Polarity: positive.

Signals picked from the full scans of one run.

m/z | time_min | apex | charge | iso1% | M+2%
480.177 | 4.57 | 4.5e1 | - | - | -
423.101 | 4.57 | 1.8e1 | - | - | -
568.234 | 4.58 | 1.3e1 | - | - | -
302.194 | 4.59 | 7.2e1 | - | - | -
579.120 | 4.59 | 5.1e1 | - | - | -
788.159 | 4.59 | 5.0e1 | - | - | -
186.952 | 4.59 | 2.8e1 | - | - | -
114.972 | 4.60 | 1.4e1 | - | - | -
157.131 | 4.60 | 1.2e1 | - | - | -
158.003 | 4.62 | 3.9e1 | - | - | -
481.202 | 4.62 | 3.1e1 | - | - | -
171.993 | 4.62 | 1.6e1 | - | - | -
767.090 | 4.63 | 2.1e1 | - | - | -
482.195 | 4.63 | 1.7e1 | - | - | -
111.993 | 4.64 | 1.3e1 | - | - | -
625.135 | 4.65 | 5.4e1 | - | - | -
359.129 | 4.65 | 4.2e1 | - | - | -
468.200 | 4.65 | 4.0e1 | - | - | -
193.082 | 4.65 | 2.9e1 | - | - | -
137.064 | 4.66 | 6.7e1 | - | - | -
759.136 | 4.66 | 5.7e1 | - | - | -
609.128 | 4.67 | 6.3e1 | - | - | -
360.191 | 4.68 | 4.0e1 | - | - | -
540.211 | 4.68 | 2.4e1 | - | - | -
583.072 | 4.68 | 1.7e1 | - | - | -
374.987 | 4.69 | 3.1e1 | - | - | -
897.135 | 4.73 | 6.1e1 | - | - | -
128.955 | 4.73 | 4.2e1 | - | - | -
447.061 | 4.74 | 1.6e1 | - | - | -
656.152 | 4.74 | 4.7e1 | - | - | -
565.112 | 4.74 | 2.6e1 | - | - | -
596.115 | 4.75 | 5.1e1 | - | - | -
186.955 | 4.75 | 2.7e1 | - | - | -
102.019 | 4.77 | 1.5e1 | - | - | -
130.011 | 4.78 | 1.8e1 | - | - | -
141.961 | 4.79 | 3.7e1 | - | - | -
787.137 | 4.79 | 2.5e1 | - | - | -
111.992 | 4.79 | 1.5e1 | - | - | -
113.968 | 4.80 | 6.5e1 | - | - | -
408.165 | 4.80 | 1.3e1 | - | - | -
758.288 | 4.82 | 5.4e1 | - | - | -
165.052 | 4.84 | 7.7e1 | - | - | -
823.125 | 4.85 | 7.2e1 | - | - | -
855.055 | 4.85 | 6.5e1 | 1 | 46 | -
854.061 | 4.85 | 6.0e1 | - | - | -
839.095 | 4.85 | 2.0e1 | - | - | -
763.125 | 4.85 | 4.7e1 | 1 | 50 | -
1624.193 | 4.85 | 3.4e1 | - | - | -
209.146 | 4.85 | 1.8e1 | - | - | -
177.051 | 4.86 | 7.5e1 | 1 | 15 | -
795.058 | 4.86 | 5.9e1 | - | - | -
1512.260 | 4.86 | 4.8e1 | - | - | -
826.048 | 4.87 | 4.8e1 | - | - | -
797.605 | 4.87 | 4.2e1 | 2 | 107 | -
433.079 | 4.87 | 2.4e1 | - | - | -
1595.186 | 4.88 | 7.1e1 | - | - | -
1565.179 | 4.88 | 6.6e1 | - | - | -
783.104 | 4.88 | 3.4e1 | - | - | -
413.043 | 4.88 | 3.3e1 | - | - | -
787.145 | 4.89 | 3.2e1 | - | - | -
649.033 | 4.90 | 3.2e1 | - | - | -
128.955 | 4.90 | 3.9e1 | - | - | -
141.963 | 4.91 | 3.7e1 | - | - | -
317.051 | 4.91 | 2.7e1 | - | - | -
607.108 | 4.92 | 2.1e1 | - | - | -
464.095 | 4.92 | 2.1e1 | - | - | -
111.989 | 4.92 | 1.4e1 | - | - | -
641.145 | 4.93 | 1.7e1 | - | - | -
207.061 | 4.95 | 6.2e1 | - | - | -
141.962 | 4.95 | 4.5e1 | - | - | -
130.969 | 4.95 | 4.4e1 | - | - | -
102.018 | 4.96 | 1.6e1 | - | - | -
495.100 | 4.96 | 5.1e1 | - | - | -
130.008 | 4.96 | 1.3e1 | - | - | -
373.107 | 4.96 | 1.3e1 | - | - | -
182.188 | 4.97 | 7.5e1 | - | - | -
177.052 | 4.97 | 1.8e1 | - | - | -
112.019 | 4.99 | 1.3e1 | - | - | -
186.954 | 5.00 | 3.3e1 | - | - | -
111.987 | 5.01 | 2.0e1 | - | - | -
569.771 | 5.02 | 7.7e1 | 2 | 39 | -
735.079 | 5.02 | 2.1e1 | - | - | -
209.147 | 5.03 | 5.5e1 | - | - | -
493.104 | 5.04 | 5.3e1 | - | - | -
128.954 | 5.04 | 4.5e1 | - | - | -
596.118 | 5.04 | 3.6e1 | - | - | -
371.189 | 5.04 | 3.4e1 | - | - | -
186.951 | 5.04 | 2.7e1 | - | - | -
655.137 | 5.05 | 6.0e1 | - | - | -
594.217 | 5.05 | 3.2e1 | - | - | -
141.961 | 5.05 | 3.1e1 | - | - | -
463.094 | 5.07 | 2.9e1 | - | - | -
307.092 | 5.11 | 2.6e1 | - | - | -
757.145 | 5.11 | 1.3e1 | - | - | -
378.215 | 5.12 | 1.9e1 | - | - | -
839.339 | 5.12 | 1.6e1 | - | - | -
358.252 | 5.12 | 5.2e1 | - | - | -
111.020 | 5.14 | 3.4e1 | - | - | -
763.112 | 5.14 | 1.7e1 | - | - | -
803.153 | 5.15 | 4.0e1 | - | - | -
